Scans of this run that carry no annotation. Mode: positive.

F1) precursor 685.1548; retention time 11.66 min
strong (>30%): 226.951 389.255 409.270 438.291 447.299 467.313 496.336 505.339 554.371 621.423 666.206 667.459 681.480 681.565 681.724 682.137 682.468 682.583 682.804 683.139

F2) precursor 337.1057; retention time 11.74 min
strong (>30%): 337.105
medium (5-30%): 335.181
weak (<5%): 135.002

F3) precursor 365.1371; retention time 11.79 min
strong (>30%): 90.977 158.963 365.138
medium (5-30%): 226.952 243.098 363.218
weak (<5%): 129.987 161.021 349.203

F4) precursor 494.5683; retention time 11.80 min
strong (>30%): 494.568
medium (5-30%): 90.977 158.964 226.952
weak (<5%): 242.282 492.466 492.551

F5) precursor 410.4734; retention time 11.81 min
strong (>30%): 410.473
medium (5-30%): 205.081

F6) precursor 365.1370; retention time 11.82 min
strong (>30%): 90.977 158.964 365.136
medium (5-30%): 226.950 243.101
weak (<5%): 159.967 161.019 163.075 363.178 363.219

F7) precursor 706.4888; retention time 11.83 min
strong (>30%): 226.952 706.489
medium (5-30%): 158.963 365.138 686.804 687.142 687.473
weak (<5%): 90.976 161.020 227.958 228.956 265.964 294.938 296.996 299.009 362.926 366.143 367.140 430.916 685.955 687.810 688.144 688.469 703.600 704.196 704.487 704.571

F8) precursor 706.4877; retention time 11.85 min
strong (>30%): 706.488
medium (5-30%): 158.964 226.951 365.138
weak (<5%): 90.975 129.987 226.908 227.957 265.961 294.935 296.993 337.103 362.927 366.139 380.243 430.912 686.807 687.138 687.477 687.815 703.726 704.465 704.508 704.973

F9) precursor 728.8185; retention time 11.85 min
strong (>30%): 706.152 706.488 706.823 707.154
medium (5-30%): 129.986 158.964 226.951 265.962 685.438 686.812 687.139 687.468 705.820 706.745 707.491 711.471 725.486 725.586 726.595 726.633
weak (<5%): 726.511 727.099

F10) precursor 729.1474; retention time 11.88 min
strong (>30%): 706.154 706.488 706.820 707.158
medium (5-30%): 226.952 685.440 686.810 706.407 707.489 725.490
weak (<5%): 90.976 216.920 265.963 707.830 710.978 711.223 711.732 725.592 725.836 726.166 726.603 727.451

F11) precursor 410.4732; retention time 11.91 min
strong (>30%): 410.474

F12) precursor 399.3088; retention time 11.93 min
strong (>30%): 399.309
medium (5-30%): 129.988
weak (<5%): 90.980 265.957 397.297

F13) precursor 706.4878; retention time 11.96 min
strong (>30%): 706.488
medium (5-30%): 226.951 365.137
weak (<5%): 90.977 158.964 227.956 228.954 265.964 296.993 362.930 366.139 563.373 704.523

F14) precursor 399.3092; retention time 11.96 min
strong (>30%): 399.309
medium (5-30%): 129.986

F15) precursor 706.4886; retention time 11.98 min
strong (>30%): 706.488
medium (5-30%): 226.951 365.137
weak (<5%): 90.976 158.965 227.953 265.961 294.937 362.930 366.140 409.272 438.297

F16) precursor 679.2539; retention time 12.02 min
strong (>30%): 337.104 365.136
medium (5-30%): 158.966 226.953 338.109 366.139 665.957 677.459 677.723
weak (<5%): 205.083 216.922 270.974 367.139 609.483 659.937 663.695 666.713 677.404

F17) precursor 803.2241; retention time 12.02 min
strong (>30%): 783.540 783.881 803.225
medium (5-30%): 158.966 226.951 784.211 784.550
weak (<5%): 135.002 216.923 243.942 265.963 362.927 420.890 430.916 496.335 784.042 784.318 784.881 785.225 800.347 800.539 800.791

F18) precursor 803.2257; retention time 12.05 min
strong (>30%): 783.875 803.225
medium (5-30%): 158.963 226.951 783.542 784.212 784.545
weak (<5%): 90.976 135.004 216.925 256.962 265.964 362.930 430.919 783.771 783.967 784.059 784.360 784.866 785.214 791.323 799.210 799.481 801.315 801.481

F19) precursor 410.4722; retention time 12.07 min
strong (>30%): 410.471
weak (<5%): 205.078 343.223

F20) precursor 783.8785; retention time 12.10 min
strong (>30%): 783.879
medium (5-30%): 226.952
weak (<5%): 90.977 158.964 216.923 242.923 243.941 265.962 330.884 362.928 398.875 420.859 466.866 525.351 534.853 583.401 706.156 770.524 780.523 780.767 780.851 781.018 781.270 782.319

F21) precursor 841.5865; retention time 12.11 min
strong (>30%): 226.951 362.928 841.585
medium (5-30%): 158.963 294.938 430.914 498.899 703.524 839.562
weak (<5%): 90.976 129.987 227.956 228.952 243.943 265.963 296.987 363.927 431.919 496.334 548.809 566.892 783.545 784.213 784.547 818.238 837.975

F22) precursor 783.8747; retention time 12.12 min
strong (>30%): 783.879
medium (5-30%): 158.964 226.954
weak (<5%): 148.005 243.945 311.927 330.891 362.929 379.915 416.893 420.853 447.905 466.864 467.307 486.269 534.848 556.823 602.833 624.821 768.022 769.510 770.014 780.536 781.031 782.271

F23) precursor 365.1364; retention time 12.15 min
strong (>30%): 90.977 158.964 365.137
medium (5-30%): 226.953
weak (<5%): 91.978 184.888 243.098

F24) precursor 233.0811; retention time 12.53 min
strong (>30%): 84.961 105.034 158.931 168.925 179.003 186.936 194.947 197.014 198.938 203.941 204.946 215.025 216.943
medium (5-30%): 152.954 167.943 174.989 176.942 178.923 183.916 200.931 200.953 201.924 208.957 221.933 226.966 230.933

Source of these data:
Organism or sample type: Homo sapiens
Instrument: impact
This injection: method: C18 reverse phase, positive ESI, Bruker Maxis Impact; extract: methanol-water (1:1); clinical group: type 1 diabetes; material: feces
Title: SEED Grants - - Fecal
Tags: GNPS, SEED Grants, Metabolomics, Fecal
